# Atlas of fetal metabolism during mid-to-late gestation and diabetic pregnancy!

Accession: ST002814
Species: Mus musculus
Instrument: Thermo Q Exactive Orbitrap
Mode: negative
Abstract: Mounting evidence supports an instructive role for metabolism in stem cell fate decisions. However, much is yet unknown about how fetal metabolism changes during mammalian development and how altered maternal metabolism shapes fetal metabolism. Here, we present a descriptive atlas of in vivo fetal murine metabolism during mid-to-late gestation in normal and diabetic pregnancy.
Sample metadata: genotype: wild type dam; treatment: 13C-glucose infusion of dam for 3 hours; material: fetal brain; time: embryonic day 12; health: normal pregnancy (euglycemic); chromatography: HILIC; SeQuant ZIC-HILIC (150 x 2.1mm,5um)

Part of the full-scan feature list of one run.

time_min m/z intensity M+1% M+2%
9.55 561.943 3.3e4 - -
9.55 207.048 3.2e4 - -
9.55 184.951 3.1e4 - -
9.55 211.000 2.7e4 - -
9.55 789.444 2.5e4 - -
9.55 525.460 2.0e4 - -
9.55 91.243 1.5e4 - -
9.60 134.045 2.6e5 13 -
9.60 90.970 2.6e5 - -
9.60 176.038 2.3e5 - -
9.60 276.979 2.2e5 27 -
9.60 570.961 2.0e5 22 -
9.60 625.932 1.9e5 32 22
9.60 284.977 1.8e5 37 -
9.60 543.932 1.6e5 23 -
9.60 545.965 1.6e5 27 -
9.60 532.972 1.5e5 23 -
9.60 264.979 1.5e5 41 -
9.60 528.456 1.3e5 39 -
9.60 506.025 1.3e5 - -
9.60 565.958 1.2e5 52 -
9.60 549.935 1.0e5 29 -
9.60 265.983 1.0e5 - -
9.60 770.468 8.4e4 49 -
9.60 781.454 7.2e4 85 -
9.60 576.947 7.2e4 58 -
9.60 408.010 7.1e4 - -
9.60 535.945 6.6e4 - -
9.60 524.959 6.6e4 - -
9.60 271.463 5.7e4 - -
9.60 456.019 5.6e4 - -
9.60 252.991 5.6e4 - -
9.60 506.036 5.3e4 - -
9.60 346.054 4.9e4 - -
9.60 178.902 4.7e4 - -
9.60 126.497 4.6e4 - -
9.60 500.970 4.4e4 - -
9.60 310.987 3.4e4 - -
9.60 260.859 3.1e4 - -
9.60 158.918 2.9e4 - -
9.60 587.976 2.6e4 - -
9.60 130.040 2.1e4 - -
9.60 509.946 2.1e4 - -
9.60 717.072 1.8e4 - -
9.65 265.041 1.8e5 - -
9.65 177.041 1.2e5 - -
9.65 135.046 9.7e4 - -
9.65 506.109 9.3e4 - -
9.65 254.990 8.9e4 - -
9.65 308.977 6.9e4 - -
9.65 583.963 5.3e4 - -
9.65 407.007 5.0e4 - -
9.65 505.853 4.8e4 - -
9.65 282.028 4.8e4 - -
9.65 318.999 4.8e4 - -
9.65 164.985 4.0e4 - -
9.65 178.045 3.9e4 - -
9.65 587.936 3.6e4 - -
9.65 317.098 3.3e4 - -
9.65 565.913 2.8e4 - -
9.65 139.005 2.7e4 - -
9.65 263.521 2.5e4 - -
9.65 748.052 2.2e4 - -
9.65 200.002 1.8e4 - -
9.65 135.038 1.8e4 - -
9.71 356.998 1.2e5 23 -
9.71 742.066 1.2e5 26 -
9.71 313.033 1.0e5 - -
9.71 135.010 6.2e4 - -
9.71 198.987 5.8e4 - -
9.71 467.042 5.1e4 - -
9.71 309.505 3.2e4 - -
9.71 360.008 2.2e4 - -
9.71 170.081 1.7e4 - -
9.76 373.098 6.0e4 - -
9.76 275.087 3.0e4 - -
9.76 750.115 2.3e4 - -
9.76 155.008 2.1e4 - -
9.76 298.003 2.0e4 - -
9.76 239.002 1.5e4 - -
9.76 119.033 1.5e4 - -
9.82 500.080 1.5e5 - -
9.82 274.140 1.3e5 - -
9.82 393.006 5.9e4 - -
9.82 349.053 5.7e4 - -
9.82 407.051 5.7e4 - -
9.82 302.146 5.6e4 - -
9.82 647.913 4.9e4 34 -
9.82 262.962 4.1e4 - -
9.82 388.964 3.5e4 - -
9.82 225.014 3.0e4 - -
9.82 282.961 2.5e4 - -
9.82 215.055 2.2e4 - -
9.87 511.102 9.3e4 - -
9.87 235.045 8.9e4 17 -
9.87 118.997 8.7e4 - -
9.87 443.014 7.6e4 - -
9.87 563.110 5.4e4 - -
9.87 149.007 4.5e4 - -
9.87 136.014 3.0e4 - -
9.87 252.923 2.8e4 - -
9.87 279.034 2.7e4 - -
9.87 254.033 2.4e4 - -
9.87 339.035 2.3e4 - -
9.87 263.041 2.2e4 - -
9.87 571.918 2.1e4 - -
9.87 129.037 1.7e4 - -
9.87 238.055 1.5e4 - -
9.92 489.074 2.2e5 26 -
9.92 607.172 1.4e5 - -
9.92 325.064 1.2e5 - -
9.92 174.945 1.1e5 - -
9.92 461.025 1.1e5 - -
9.92 130.031 1.0e5 - -
9.92 187.994 8.2e4 - -
9.92 154.973 5.8e4 - -
9.92 326.979 5.5e4 - -
9.92 194.904 5.1e4 - -
9.92 492.084 4.8e4 - -
9.92 216.927 4.8e4 - -
9.92 423.040 4.6e4 - -
9.92 495.108 4.2e4 - -
9.92 288.082 3.8e4 - -
9.92 289.994 2.8e4 - -
9.92 475.085 2.7e4 - -
9.92 228.995 1.8e4 - -
9.98 330.022 1.9e5 - -
9.98 168.980 1.5e5 - -
9.98 182.008 5.2e4 - -
9.98 158.942 4.0e4 - -
9.98 303.221 2.4e4 - -
9.98 250.036 2.0e4 - -
9.98 260.124 1.9e4 - -
9.98 237.987 1.9e4 - -
9.98 302.939 1.7e4 - -
9.98 222.998 1.3e4 - -
10.03 338.065 2.3e5 - -
10.03 182.895 6.4e4 - -
10.03 505.075 5.6e4 - -
10.03 195.006 4.3e4 - -
10.03 390.980 4.1e4 - -
10.03 184.060 2.2e4 - -
10.03 127.050 1.3e4 - -
10.09 236.022 2.4e5 - -
10.09 289.067 2.0e5 - -
10.09 200.985 1.9e5 7 -
10.09 313.003 1.5e5 - -
10.09 569.549 1.2e5 48 -
10.09 182.934 1.1e5 - -
10.09 271.056 4.6e4 - -
10.09 312.006 3.8e4 - -
10.09 184.932 3.6e4 - -
10.09 580.539 3.6e4 65 -
10.09 610.729 2.9e4 86 -
10.09 611.323 2.8e4 - -
10.09 618.536 2.7e4 - -
10.09 753.080 2.6e4 - -
10.09 137.026 2.1e4 - -
10.09 226.953 1.8e4 - -
10.09 246.024 1.7e4 - -
10.09 747.067 1.7e4 - -
10.09 160.023 1.5e4 - -
10.09 157.060 1.5e4 - -
10.09 331.070 1.3e4 - -
10.15 667.062 2.4e5 45 46
10.15 182.954 9.9e4 - -
10.15 917.217 9.3e4 - -
10.15 649.095 6.9e4 44 28
10.15 333.027 6.7e4 32 -
10.15 928.208 5.6e4 - -
10.15 307.150 4.8e4 - -
10.15 966.204 4.7e4 - -
10.15 822.230 4.0e4 - -
10.15 152.787 4.0e4 - -
10.15 393.077 3.6e4 - -
10.15 334.025 3.5e4 - -
10.15 184.951 3.1e4 - -
10.15 318.093 3.1e4 - -
10.15 630.116 3.0e4 - -
10.15 152.533 3.0e4 - -
10.15 306.573 2.8e4 - -
10.15 70.348 2.7e4 - -
10.15 304.059 2.6e4 - -
10.15 641.105 2.5e4 - -
10.15 184.953 2.3e4 - -
10.15 875.624 2.3e4 - -
10.15 864.639 2.0e4 - -
10.15 682.108 1.8e4 - -
10.15 80.010 1.8e4 - -
10.15 203.055 1.7e4 - -
10.15 100.986 1.7e4 - -
10.15 174.039 1.7e4 - -
10.15 78.792 1.3e4 - -
10.20 320.061 2.6e5 31 23
10.20 731.099 1.1e5 31 -
10.20 182.988 9.6e4 - -
10.20 611.193 8.9e4 29 -
10.20 183.028 8.8e4 - -
10.20 611.183 8.0e4 - -
10.20 655.107 7.0e4 - -
